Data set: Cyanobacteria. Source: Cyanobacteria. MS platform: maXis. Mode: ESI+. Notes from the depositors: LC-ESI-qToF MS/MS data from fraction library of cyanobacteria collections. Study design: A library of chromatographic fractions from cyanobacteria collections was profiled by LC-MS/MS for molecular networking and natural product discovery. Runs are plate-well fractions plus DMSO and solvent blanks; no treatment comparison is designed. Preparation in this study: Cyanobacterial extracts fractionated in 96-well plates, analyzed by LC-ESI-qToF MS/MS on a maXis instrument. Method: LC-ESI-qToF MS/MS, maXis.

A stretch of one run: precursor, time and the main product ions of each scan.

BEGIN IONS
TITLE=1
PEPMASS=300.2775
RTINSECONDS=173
139.058 42
140.141 132
141.146 69
162.975 61
167.148 54
180.983 40
184.078 40
205.050 47
205.975 40
210.160 44
217.116 47
220.041 40
220.934 50
221.116 42
221.919 54
222.014 39
222.103 39
224.092 42
225.109 52
240.047 39
257.245 69
263.730 79
264.237 40
278.102 41
281.144 40
287.159 41
291.914 46
300.277 999
END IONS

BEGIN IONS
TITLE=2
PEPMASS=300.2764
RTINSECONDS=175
140.143 57
141.146 19
162.973 17
171.123 22
175.049 19
179.111 21
184.143 21
197.976 34
203.140 22
207.179 17
220.102 33
221.123 17
223.092 28
224.999 18
228.190 18
235.163 21
240.989 23
241.084 20
243.138 17
253.164 16
259.963 23
261.110 17
263.733 38
264.229 19
275.191 29
280.150 17
298.335 17
300.278 999
END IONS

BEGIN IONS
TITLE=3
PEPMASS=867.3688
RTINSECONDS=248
142.155 63
317.833 75
329.166 52
357.155 59
387.202 57
387.833 56
437.201 46
453.166 999
454.170 367
455.169 270
456.165 65
457.196 52
495.160 65
676.989 66
698.677 59
725.738 66
764.185 53
780.330 52
803.116 71
814.709 65
END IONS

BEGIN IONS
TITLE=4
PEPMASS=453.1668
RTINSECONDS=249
270.874 42
286.886 35
297.137 36
357.403 50
367.220 44
369.821 39
376.831 37
384.852 38
392.858 34
394.865 38
396.797 36
406.016 35
414.729 45
422.945 39
431.071 44
433.679 37
434.155 49
450.247 38
451.160 42
451.218 62
453.166 999
END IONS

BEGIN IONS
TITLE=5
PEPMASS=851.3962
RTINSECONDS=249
437.193 999
438.193 363
439.202 115
448.340 35
507.827 37
609.012 38
637.722 52
678.782 41
680.209 56
718.811 48
719.404 46
787.680 36
789.155 38
790.968 45
815.260 49
820.668 36
821.021 36
825.481 37
END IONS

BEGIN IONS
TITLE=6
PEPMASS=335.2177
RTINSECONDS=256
101.000 66
135.046 69
193.158 75
195.071 69
199.047 64
201.128 74
211.099 69
225.181 61
235.120 60
242.923 63
257.048 66
257.118 60
270.890 63
277.959 94
278.906 69
284.286 88
287.179 60
291.112 88
294.917 58
295.168 104
299.205 60
304.093 102
313.159 60
332.021 61
333.161 61
333.203 129
333.236 130
335.218 999
END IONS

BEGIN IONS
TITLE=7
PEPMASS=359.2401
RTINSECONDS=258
158.960 57
162.064 56
187.077 59
192.070 54
195.102 56
220.929 40
229.108 54
258.912 46
261.101 54
261.152 57
263.897 56
273.923 63
279.190 110
280.197 49
283.162 50
287.159 65
289.918 54
300.907 32
304.163 52
311.029 50
317.911 55
323.253 73
339.729 64
340.885 92
341.904 47
357.142 54
357.205 143
359.240 999
END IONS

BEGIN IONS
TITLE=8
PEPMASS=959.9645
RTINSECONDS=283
250.095 65
290.070 72
336.223 74
451.126 60
640.831 67
657.316 62
682.723 74
805.667 76
814.311 69
823.304 65
832.839 64
834.748 71
843.806 79
844.980 69
849.237 77
854.268 64
864.595 89
865.953 77
882.821 59
888.833 60
898.639 59
900.167 86
909.614 59
911.032 60
959.964 999
END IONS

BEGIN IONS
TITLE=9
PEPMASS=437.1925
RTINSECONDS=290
151.075 86
213.160 121
227.234 79
233.071 97
286.937 132
288.882 97
300.914 84
314.143 115
315.838 93
331.115 110
337.081 112
339.886 97
343.241 104
347.854 93
372.867 108
373.204 82
376.024 82
376.901 88
379.393 128
386.963 139
387.026 86
393.908 108
395.929 88
402.435 79
406.232 99
410.871 117
435.249 112
437.194 999
END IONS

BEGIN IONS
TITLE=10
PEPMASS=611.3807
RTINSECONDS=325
211.064 677
213.085 88
225.079 102
227.064 98
229.074 879
230.076 178
231.083 120
243.090 150
247.084 551
249.081 93
259.078 102
307.156 705
308.159 129
322.198 89
323.148 89
325.168 999
326.174 229
327.175 88
331.178 125
333.207 110
341.163 141
343.179 605
344.181 287
348.185 146
371.178 84
383.175 168
479.265 159
480.270 144
END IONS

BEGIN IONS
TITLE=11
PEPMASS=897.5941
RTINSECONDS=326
211.063 612
212.067 138
223.067 83
226.088 74
229.075 511
229.113 78
230.077 71
233.064 74
243.088 75
247.085 372
259.085 89
307.158 300
308.160 175
325.168 490
326.171 103
331.185 148
343.177 274
344.181 126
348.182 97
371.168 69
383.174 172
384.173 149
479.268 517
611.382 999
612.385 348
613.393 85
615.395 70
616.368 70
END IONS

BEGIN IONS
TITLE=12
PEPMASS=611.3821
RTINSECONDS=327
165.060 159
167.035 157
181.052 128
192.106 121
193.052 159
195.074 132
211.064 750
212.065 199
213.060 228
229.073 999
230.077 128
231.085 105
247.082 321
254.118 100
307.158 501
308.159 109
309.161 140
325.169 794
326.172 321
329.175 100
332.177 100
337.176 117
343.177 637
344.178 105
383.170 262
384.186 111
575.361 145
590.858 111
END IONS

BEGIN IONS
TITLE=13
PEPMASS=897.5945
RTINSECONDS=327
187.070 77
200.065 75
211.065 400
217.081 180
225.081 159
229.075 518
230.077 149
241.070 112
247.084 472
307.156 850
308.159 147
309.158 75
312.167 75
325.168 979
326.171 141
343.180 521
344.180 127
345.185 95
383.169 201
384.186 147
479.271 388
480.268 120
521.012 73
575.356 128
611.380 999
612.386 212
613.379 124
617.403 83
END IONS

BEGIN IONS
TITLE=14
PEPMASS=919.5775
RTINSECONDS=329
229.080 547
230.083 415
249.079 471
255.090 415
273.113 396
290.179 415
291.119 415
307.161 820
313.176 641
325.124 415
325.171 565
326.180 424
332.177 415
336.194 462
349.165 659
383.165 405
418.161 415
480.317 396
497.256 424
611.374 575
633.356 547
634.362 424
634.850 575
635.400 443
637.119 669
769.990 547
789.982 999
870.699 415
END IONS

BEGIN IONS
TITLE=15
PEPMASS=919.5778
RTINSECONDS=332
211.061 519
229.076 323
251.101 434
261.136 259
269.079 251
291.128 319
307.160 548
309.205 310
321.881 255
325.174 480
331.152 604
343.180 395
347.154 298
349.169 769
367.179 357
405.158 404
417.165 353
474.217 276
478.052 306
479.266 336
503.272 336
611.379 268
633.367 999
634.361 366
634.430 259
635.371 412
677.971 336
789.985 327
END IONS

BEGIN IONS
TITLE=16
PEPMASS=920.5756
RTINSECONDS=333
166.005 371
229.075 931
269.098 409
313.171 484
321.930 394
331.163 878
343.178 568
345.036 386
356.231 340
405.164 333
433.928 356
467.273 386
479.262 469
485.276 704
486.979 386
519.265 340
537.071 379
565.948 386
566.959 454
610.039 340
612.368 575
634.374 999
635.387 454
637.401 340
769.957 333
789.994 394
790.985 379
854.787 340
END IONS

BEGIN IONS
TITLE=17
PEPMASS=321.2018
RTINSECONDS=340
111.079 62
147.117 65
150.033 78
152.085 79
157.046 75
189.048 61
193.084 999
193.119 75
194.087 114
194.117 84
212.079 78
217.192 58
231.155 68
233.115 62
241.029 77
245.069 69
251.157 68
251.204 79
253.829 65
263.118 58
283.076 74
296.924 64
299.178 64
309.182 59
319.179 90
319.223 527
319.286 77
321.206 221
END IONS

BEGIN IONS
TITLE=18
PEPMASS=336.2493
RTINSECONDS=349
151.097 33
169.018 28
176.889 26
177.114 61
182.118 31
195.115 27
206.116 999
207.117 291
208.956 32
221.143 31
225.160 28
235.169 37
237.110 46
248.161 42
256.293 27
258.280 40
258.307 30
258.902 30
276.895 37
277.191 26
299.901 33
314.153 36
317.233 33
318.241 73
331.177 29
332.721 26
334.099 28
336.250 498
END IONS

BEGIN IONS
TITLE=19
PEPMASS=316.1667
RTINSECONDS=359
141.049 41
161.095 45
185.147 45
200.079 48
206.198 41
216.012 39
217.201 64
218.906 44
237.115 43
242.164 48
244.898 70
260.959 59
271.210 34
273.172 39
275.166 48
277.081 42
278.082 45
278.155 41
296.928 70
301.175 45
316.168 999
END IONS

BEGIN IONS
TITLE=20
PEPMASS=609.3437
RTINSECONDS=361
110.970 47
185.198 66
226.944 37
273.146 46
296.883 42
302.984 42
312.266 43
316.166 999
316.284 50
317.173 289
317.897 26
318.180 117
318.242 72
319.184 34
323.210 37
331.014 55
334.174 35
335.228 49
432.796 40
437.267 42
460.167 50
494.815 41
561.107 39
569.084 40
607.515 42
END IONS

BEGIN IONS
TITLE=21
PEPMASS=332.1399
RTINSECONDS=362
121.023 35
123.121 37
135.077 337
137.136 41
141.813 43
152.087 36
165.047 38
165.128 33
205.118 65
206.128 999
207.108 38
213.117 51
221.126 47
223.134 36
232.009 31
234.159 58
235.126 77
239.099 41
247.127 84
257.107 36
269.109 35
276.177 32
288.158 35
290.142 36
313.177 41
316.167 33
329.198 38
332.141 266
END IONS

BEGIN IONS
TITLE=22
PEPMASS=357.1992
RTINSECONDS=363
77.935 108
103.985 72
111.117 87
116.994 78
137.138 72
171.043 110
173.053 157
189.094 83
227.105 352
228.109 999
237.084 107
239.108 85
240.918 98
242.282 107
245.114 215
262.166 78
275.114 107
277.212 83
286.900 94
288.135 92
309.171 74
316.167 824
317.173 217
333.172 139
351.188 85
355.207 119
355.287 370
357.200 222
END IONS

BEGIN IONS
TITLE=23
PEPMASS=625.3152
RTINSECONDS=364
115.115 25
160.943 29
183.024 23
200.944 35
234.145 25
245.112 23
260.734 29
279.065 29
316.166 232
317.171 39
330.077 25
332.141 999
332.199 35
333.142 246
333.192 32
334.142 62
334.219 27
335.219 111
336.244 38
367.215 24
368.937 27
430.121 35
441.811 34
447.166 52
493.218 41
494.306 24
552.227 25
585.404 32
END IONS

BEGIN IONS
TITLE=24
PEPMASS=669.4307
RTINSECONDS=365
172.049 109
173.055 90
193.086 102
207.136 83
227.100 113
228.109 410
229.118 81
245.110 134
260.092 107
269.109 122
303.140 90
317.106 100
335.215 162
335.247 88
355.183 100
357.202 999
357.257 109
358.209 160
379.244 124
398.198 90
407.194 81
407.240 85
467.712 88
474.113 81
562.295 88
631.415 83
667.376 143
669.425 113
END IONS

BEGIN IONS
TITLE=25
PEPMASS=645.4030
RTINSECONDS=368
135.083 21
154.127 29
187.108 25
206.127 44
207.100 140
208.102 46
217.123 32
219.133 42
235.129 31
246.126 48
247.130 534
248.134 130
249.130 39
251.095 28
317.208 357
318.215 91
319.210 26
333.178 36
334.178 27
335.220 999
336.172 20
336.221 259
337.225 20
346.142 20
351.181 47
352.183 28
357.215 21
369.185 23
END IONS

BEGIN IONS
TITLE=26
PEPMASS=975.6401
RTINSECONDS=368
229.073 120
239.100 132
251.094 306
268.094 95
269.106 450
270.109 100
287.117 225
297.104 95
333.174 664
334.177 188
335.182 107
351.183 999
352.190 216
369.195 694
370.198 112
387.204 95
423.201 200
434.193 112
464.242 140
505.282 140
517.271 103
545.314 432
546.320 143
627.396 121
645.399 435
646.404 167
663.417 175
669.424 156
END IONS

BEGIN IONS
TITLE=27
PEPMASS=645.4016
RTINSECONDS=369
135.077 18
195.101 51
203.137 13
206.093 15
206.125 35
207.099 186
217.121 27
219.135 25
229.076 11
235.129 17
241.071 11
246.122 12
247.131 406
248.133 77
264.133 23
275.198 17
317.208 204
318.213 66
333.174 17
334.178 13
335.219 999
336.222 185
337.227 14
351.184 47
352.186 23
369.197 11
505.293 11
645.400 24
END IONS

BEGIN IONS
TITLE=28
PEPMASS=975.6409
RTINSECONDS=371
211.063 273
223.067 133
229.075 289
241.074 178
247.084 115
251.094 127
269.106 178
333.173 753
335.180 114
351.183 999
352.187 212
353.189 100
357.200 241
369.194 436
370.193 97
383.175 213
387.195 118
395.176 115
423.202 141
505.283 253
506.286 100
517.288 99
545.312 142
627.389 135
645.404 293
663.411 207
664.419 102
669.427 163
END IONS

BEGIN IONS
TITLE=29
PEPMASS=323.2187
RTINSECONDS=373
91.052 85
133.099 138
139.107 79
149.091 76
171.108 76
177.126 201
203.126 78
207.099 999
208.104 129
211.062 97
215.060 76
217.074 76
224.108 84
226.180 84
229.073 246
234.124 84
241.196 87
242.281 79
243.082 75
247.246 84
251.041 72
259.205 82
277.203 109
282.203 79
305.212 225
321.163 93
321.240 548
323.221 413
END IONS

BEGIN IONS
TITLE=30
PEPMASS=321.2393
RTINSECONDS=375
107.095 56
137.092 61
141.126 55
163.113 66
199.126 54
205.114 52
207.099 324
208.113 72
211.058 56
219.133 52
223.166 67
254.074 56
261.047 65
263.244 104
277.210 79
279.921 67
282.876 65
290.247 55
296.924 55
302.216 102
302.721 61
303.246 71
304.233 60
306.232 56
314.835 59
319.189 61
319.227 120
321.241 999
END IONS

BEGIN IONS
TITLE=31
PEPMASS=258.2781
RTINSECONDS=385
111.081 66
111.121 59
127.151 46
132.045 50
137.094 51
148.021 58
151.869 70
173.129 40
180.085 57
187.042 46
188.980 45
199.076 46
212.156 54
215.039 39
218.932 45
219.127 48
227.958 41
232.755 56
234.940 47
236.958 50
236.983 41
239.098 46
239.233 51
240.273 72
241.103 55
256.261 88
256.299 83
258.280 999
END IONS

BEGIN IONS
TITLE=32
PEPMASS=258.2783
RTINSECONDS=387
109.062 51
127.113 60
141.162 50
149.076 51
160.016 71
188.908 60
189.155 47
189.174 48
215.033 52
218.944 68
223.128 56
234.957 51
239.102 51
254.976 48
255.115 66
256.258 74
256.297 361
258.280 999
END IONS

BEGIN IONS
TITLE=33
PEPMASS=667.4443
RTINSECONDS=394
169.056 113
188.979 115
227.095 175
239.095 627
240.095 150
251.091 107
257.106 919
263.135 210
267.123 179
269.106 199
271.124 177
274.961 109
275.116 611
276.119 263
285.137 158
303.145 113
335.188 863
336.193 249
353.199 999
354.203 304
359.209 183
371.212 456
372.217 117
381.234 146
439.238 164
535.336 115
536.323 115
631.418 199
END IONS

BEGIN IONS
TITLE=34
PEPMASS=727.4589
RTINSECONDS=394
230.106 39
233.059 57
239.105 54
274.140 44
296.146 53
306.078 46
338.277 53
340.110 61
341.194 87
342.191 46
353.194 40
364.231 50
371.212 51
390.259 42
391.081 39
409.243 59
411.198 46
413.263 47
477.473 48
513.214 44
521.177 46
552.204 39
581.649 48
593.313 59
641.361 42
678.114 39
687.021 45
727.461 999
END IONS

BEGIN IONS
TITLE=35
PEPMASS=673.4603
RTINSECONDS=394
159.039 49
159.087 37
161.017 34
187.066 108
201.086 33
216.109 110
228.105 35
229.076 35
231.088 34
235.127 36
245.110 103
249.079 32
249.101 42
276.127 34
278.115 33
307.159 37
316.274 33
337.232 64
339.187 61
341.204 243
342.204 66
358.202 54
359.217 999
360.220 182
361.225 55
366.182 40
575.173 35
671.300 40
END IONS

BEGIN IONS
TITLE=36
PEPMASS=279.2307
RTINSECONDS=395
64.009 85
93.070 77
97.102 144
109.101 114
113.098 88
149.023 999
150.031 80
163.145 217
165.125 159
167.032 77
179.140 128
181.156 83
183.135 88
183.914 92
189.163 195
193.160 100
195.072 139
198.195 80
221.226 170
237.121 114
239.097 103
245.228 152
245.259 90
256.041 82
257.102 293
263.235 262
277.135 95
279.233 365
END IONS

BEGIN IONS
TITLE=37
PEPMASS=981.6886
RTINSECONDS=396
239.097 438
245.112 83
257.106 389
258.111 81
269.107 60
271.121 61
275.119 236
276.117 91
335.188 521
336.194 127
353.198 595
354.203 106
357.198 59
359.217 190
370.199 57
371.212 291
372.217 58
389.218 65
439.232 147
440.236 104
523.316 67
535.330 441
536.333 68
631.419 104
667.444 999
668.450 288
669.446 112
673.455 187
END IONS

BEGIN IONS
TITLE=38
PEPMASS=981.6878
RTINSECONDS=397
239.095 816
240.101 107
243.092 120
245.107 135
257.106 709
258.106 108
275.113 390
276.120 236
333.168 153
335.191 578
336.196 174
353.199 861
354.200 316
359.216 331
360.217 98
369.195 157
371.213 624
372.208 118
389.221 108
439.238 340
535.330 536
536.331 120
632.419 102
649.429 138
667.446 999
668.448 551
669.453 152
673.466 164
END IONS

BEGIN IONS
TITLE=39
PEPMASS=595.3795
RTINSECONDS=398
137.129 44
215.086 44
237.164 49
263.160 48
273.100 45
279.236 83
280.201 50
291.231 61
296.150 47
298.253 49
299.161 43
307.246 45
309.242 43
335.188 44
337.235 83
338.234 43
354.160 43
363.317 52
391.381 43
392.378 48
450.670 50
476.960 43
477.399 42
480.370 42
509.279 43
557.295 48
593.333 47
595.381 999
END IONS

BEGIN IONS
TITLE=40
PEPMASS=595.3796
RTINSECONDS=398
123.117 36
155.067 36
171.072 34
177.149 30
200.099 34
215.083 26
237.188 26
239.099 28
245.231 32
252.196 26
259.156 30
261.217 26
264.101 32
275.070 37
280.917 31
297.242 41
309.238 28
313.682 27
325.221 27
335.181 34
337.236 31
363.271 34
503.330 30
509.269 51
549.043 32
576.463 26
593.358 29
595.380 999
END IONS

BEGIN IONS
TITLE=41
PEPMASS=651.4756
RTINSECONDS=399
149.093 37
166.095 16
167.138 15
181.139 16
207.098 16
223.139 17
235.129 478
235.176 15
236.133 94
237.131 23
239.100 18
239.123 15
248.132 15
277.171 16
317.216 19
319.224 38
329.391 16
335.130 19
335.184 21
335.217 29
337.235 999
338.239 301
339.239 63
353.201 61
360.897 19
371.214 17
395.336 16
535.332 21
END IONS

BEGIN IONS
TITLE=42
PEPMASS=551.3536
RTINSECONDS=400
156.074 27
186.085 30
199.090 26
200.097 27
200.981 30
215.088 28
227.125 28
235.133 31
239.095 25
240.912 25
244.120 24
308.119 34
321.242 30
324.069 25
335.195 28
409.002 31
409.046 25
415.691 25
419.041 29
428.213 27
436.200 31
437.172 25
471.300 32
505.207 25
527.008 25
535.348 30
548.389 27
551.356 999
END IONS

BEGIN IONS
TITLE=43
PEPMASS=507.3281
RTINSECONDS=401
107.963 67
113.068 35
133.065 40
141.053 43
142.029 40
150.936 33
171.056 40
175.143 36
193.078 32
201.069 35
222.032 37
229.079 61
239.100 37
243.122 37
285.119 34
323.128 33
326.158 33
335.119 37
344.042 37
368.208 49
421.224 92
423.215 43
425.868 34
427.203 44
444.325 35
446.278 35
478.247 34
507.329 999
END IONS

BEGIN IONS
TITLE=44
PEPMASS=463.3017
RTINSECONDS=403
134.102 77
149.096 67
151.144 79
171.022 81
186.088 73
195.052 73
206.999 117
209.993 83
211.059 148
215.093 62
218.079 71
219.100 117
220.100 77
244.975 100
256.012 77
323.124 79
353.204 77
363.275 67
364.273 71
369.209 69
377.186 123
377.229 89
391.215 85
403.166 85
419.183 62
447.209 75
454.837 110
463.304 999
END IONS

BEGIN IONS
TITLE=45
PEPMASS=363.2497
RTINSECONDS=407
48.958 56
108.065 66
145.022 59
193.089 65
204.145 81
211.064 156
212.061 71
219.189 93
220.130 60
221.123 63
222.139 62
223.128 66
229.074 60
230.083 63
231.076 54
234.146 692
235.147 424
245.153 57
247.086 78
262.731 53
277.104 63
289.075 54
343.204 54
346.266 155
348.252 62
361.231 129
363.249 999
END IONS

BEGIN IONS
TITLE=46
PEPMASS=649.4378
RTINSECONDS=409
90.979 20
119.111 20
120.092 23
155.107 22
158.962 24
178.098 22
179.098 20
196.177 26
207.099 492
208.101 76
229.080 21
233.062 21
235.131 70
251.103 22
253.119 23
319.227 32
336.216 25
337.234 999
338.240 163
338.281 21
339.248 29
339.362 20
353.200 63
354.202 24
371.213 36
398.877 29
507.297 20
649.442 45
END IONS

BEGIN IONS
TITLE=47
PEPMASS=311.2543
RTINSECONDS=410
111.115 52
133.101 46
160.969 50
177.124 46
179.178 60
187.145 42
202.100 44
211.163 57
214.922 51
229.081 46
232.934 45
235.130 52
247.079 52
248.973 44
251.129 49
258.870 48
265.714 52
269.307 54
270.046 63
277.210 42
291.190 54
291.231 48
293.247 43
294.142 45
295.063 63
309.129 124
309.166 114
311.254 999
END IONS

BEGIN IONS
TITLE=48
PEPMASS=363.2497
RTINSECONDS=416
158.960 67
172.920 66
181.053 56
191.139 56
193.089 49
193.136 56
224.133 44
226.952 60
231.088 47
232.136 70
234.143 97
249.180 61
286.315 88
296.194 67
310.131 62
312.871 45
314.867 51
320.226 48
323.193 51
337.041 54
341.214 111
342.208 54
343.422 60
354.389 54
355.180 60
357.167 40
363.250 999
END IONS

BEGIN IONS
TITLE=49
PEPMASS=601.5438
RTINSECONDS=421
158.960 120
195.038 94
270.319 123
288.199 83
293.249 79
308.119 99
311.255 999
312.258 171
313.259 94
315.232 55
330.926 88
332.233 202
334.239 94
348.857 83
352.286 81
373.001 123
386.916 120
389.261 105
452.823 107
471.261 92
480.797 103
490.195 96
503.812 129
580.991 116
601.538 138
END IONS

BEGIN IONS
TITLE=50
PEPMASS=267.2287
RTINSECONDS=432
128.978 324
135.058 265
157.086 397
167.143 265
184.030 404
185.979 258
197.073 318
199.989 232
201.077 265
203.140 258
210.917 331
216.053 245
229.843 238
233.205 232
245.106 238
253.031 278
265.138 278
267.229 999
END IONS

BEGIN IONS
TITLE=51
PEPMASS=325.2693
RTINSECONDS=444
165.165 83
174.922 113
183.137 72
204.934 74
230.003 66
251.933 94
255.198 74
282.905 66
284.293 74
285.279 76
297.171 96
298.132 79
323.249 74
325.270 999
END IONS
